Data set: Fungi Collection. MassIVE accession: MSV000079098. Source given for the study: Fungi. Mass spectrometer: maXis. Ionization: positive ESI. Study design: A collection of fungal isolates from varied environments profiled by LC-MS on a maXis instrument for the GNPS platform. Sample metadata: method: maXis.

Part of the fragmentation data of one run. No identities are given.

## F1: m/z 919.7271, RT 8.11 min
919.7225 = 100
917.6840 = 90
917.6000 = 60
790.9600 = 45
789.9098 = 49
175.9917 = 51

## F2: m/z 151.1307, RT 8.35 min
151.1303 = 17
136.1070 = 21
135.1051 = 100
134.0972 = 36
120.0825 = 15

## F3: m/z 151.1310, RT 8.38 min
151.1310 = 25
136.1075 = 10
135.1051 = 100
134.0962 = 46
120.0807 = 10

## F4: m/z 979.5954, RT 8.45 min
979.5905 = 100
977.5845 = 7
701.3057 = 5
700.3718 = 5
699.3603 = 26
699.2958 = 11
421.1136 = 6
262.2217 = 5

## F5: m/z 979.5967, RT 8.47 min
979.5939 = 100
977.0551 = 2
818.5311 = 2
817.5441 = 8
701.3524 = 4
700.3668 = 3
699.3410 = 18
615.5009 = 2
537.3042 = 3
537.2592 = 4
363.1099 = 2
339.3026 = 3

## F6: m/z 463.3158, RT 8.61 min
463.3138 = 100
188.0564 = 5
167.0379 = 4

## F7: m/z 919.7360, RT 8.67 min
917.7189 = 100
916.6967 = 46
915.6883 = 40
789.9612 = 56
789.8930 = 28
637.4583 = 50
619.4835 = 26
565.9346 = 32
317.2021 = 45
109.0973 = 30

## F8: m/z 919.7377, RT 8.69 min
917.7158 = 90
917.6617 = 100
916.6628 = 41
915.6808 = 35
791.0021 = 32
790.0065 = 80
789.9019 = 44
677.9499 = 47
565.9551 = 73
319.2214 = 34
263.2340 = 57

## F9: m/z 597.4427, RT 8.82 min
597.4462 = 100
595.6213 = 3
320.2156 = 5
319.2299 = 10

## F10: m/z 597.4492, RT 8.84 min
597.4465 = 100
578.4282 = 5
319.2208 = 16

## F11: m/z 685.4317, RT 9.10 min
685.4322 = 100
683.6229 = 4
683.5220 = 4
683.3923 = 4
682.4518 = 3
666.6297 = 3
341.2086 = 3
282.2697 = 4

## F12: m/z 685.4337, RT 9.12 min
685.4312 = 100
683.4439 = 3
617.5063 = 3
617.4536 = 2
431.2116 = 3
282.2811 = 3
282.2560 = 3
265.2605 = 2

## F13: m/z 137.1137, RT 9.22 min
137.1120 = 19
135.1003 = 23
134.1037 = 19
122.0942 = 20
121.0873 = 100
120.0841 = 20
106.0678 = 23

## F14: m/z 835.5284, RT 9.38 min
833.6214 = 8
833.5213 = 9
832.5925 = 4
807.9949 = 6
686.3851 = 5
685.4389 = 5
579.4236 = 5
555.3726 = 11
531.3601 = 7
218.9235 = 5
216.9209 = 6
175.0861 = 6
174.0794 = 14
173.0786 = 100

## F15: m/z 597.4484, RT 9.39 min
597.4478 = 100
595.4724 = 4
595.3968 = 5
595.3461 = 3
320.2390 = 4
320.2092 = 5
319.2244 = 19
319.1449 = 2
317.2152 = 5
317.1879 = 5
301.2000 = 5
245.1341 = 3

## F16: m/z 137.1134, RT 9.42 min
137.1114 = 40
135.0967 = 16
134.0965 = 23
122.0879 = 25
121.0883 = 100
120.0805 = 27
107.0701 = 14
106.0663 = 36

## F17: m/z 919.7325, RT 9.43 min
919.7266 = 85
917.7154 = 100
916.7075 = 46
915.6861 = 43
677.9805 = 42
640.4717 = 19
639.4876 = 32
639.4385 = 19
637.4713 = 65
621.5009 = 20
599.5114 = 25
319.2000 = 20
317.2065 = 22
263.2315 = 38
261.1174 = 19
226.9519 = 41
109.1033 = 20

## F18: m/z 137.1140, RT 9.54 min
137.1167 = 74
135.1061 = 43
134.0955 = 33
122.0916 = 15
121.0887 = 100
120.0809 = 17
106.0624 = 9

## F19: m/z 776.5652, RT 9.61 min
776.5588 = 100
643.5212 = 13
639.5060 = 13
614.4772 = 6
373.2347 = 6
150.1315 = 10

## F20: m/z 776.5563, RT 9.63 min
776.5556 = 100
643.5564 = 7
639.4470 = 5
150.1212 = 8

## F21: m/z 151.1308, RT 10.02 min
151.1328 = 13
137.1076 = 5
136.1075 = 13
135.1039 = 100
134.0954 = 38
132.0071 = 9
128.0301 = 11
122.0976 = 7
120.0806 = 26
110.0104 = 5
107.9529 = 5
107.0777 = 6

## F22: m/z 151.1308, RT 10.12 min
151.1286 = 19
136.1083 = 22
135.1052 = 100
134.0940 = 59
128.0263 = 9
120.0805 = 19
116.9291 = 6
110.0068 = 7

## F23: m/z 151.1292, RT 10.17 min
151.1304 = 31
136.1097 = 18
135.1036 = 100
134.0965 = 34
132.0066 = 10
120.0804 = 14

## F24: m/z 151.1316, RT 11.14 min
151.1323 = 24
136.1046 = 18
135.1036 = 100
134.0970 = 36
132.0049 = 12
122.0906 = 6
120.0838 = 16

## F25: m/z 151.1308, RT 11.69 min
151.1301 = 15
136.1078 = 12
135.1044 = 100
134.0972 = 38
120.0807 = 12

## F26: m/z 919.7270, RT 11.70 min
917.7201 = 48
917.6550 = 47
789.9813 = 100
677.9541 = 52
565.9768 = 35
490.1148 = 53
453.9726 = 38

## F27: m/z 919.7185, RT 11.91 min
917.7247 = 59
917.6706 = 100
789.9758 = 77
677.9822 = 56
637.4991 = 44
602.5096 = 38

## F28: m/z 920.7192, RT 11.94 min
918.6372 = 32
917.7209 = 68
917.6638 = 29
790.0001 = 100
789.9572 = 44
677.9607 = 58
677.9106 = 34
637.4453 = 31
565.9506 = 29
163.1556 = 57

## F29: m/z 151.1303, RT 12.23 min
151.1293 = 24
136.1045 = 17
135.1031 = 100
134.0941 = 28
132.0021 = 12
121.0759 = 5
120.0806 = 19
107.9568 = 6
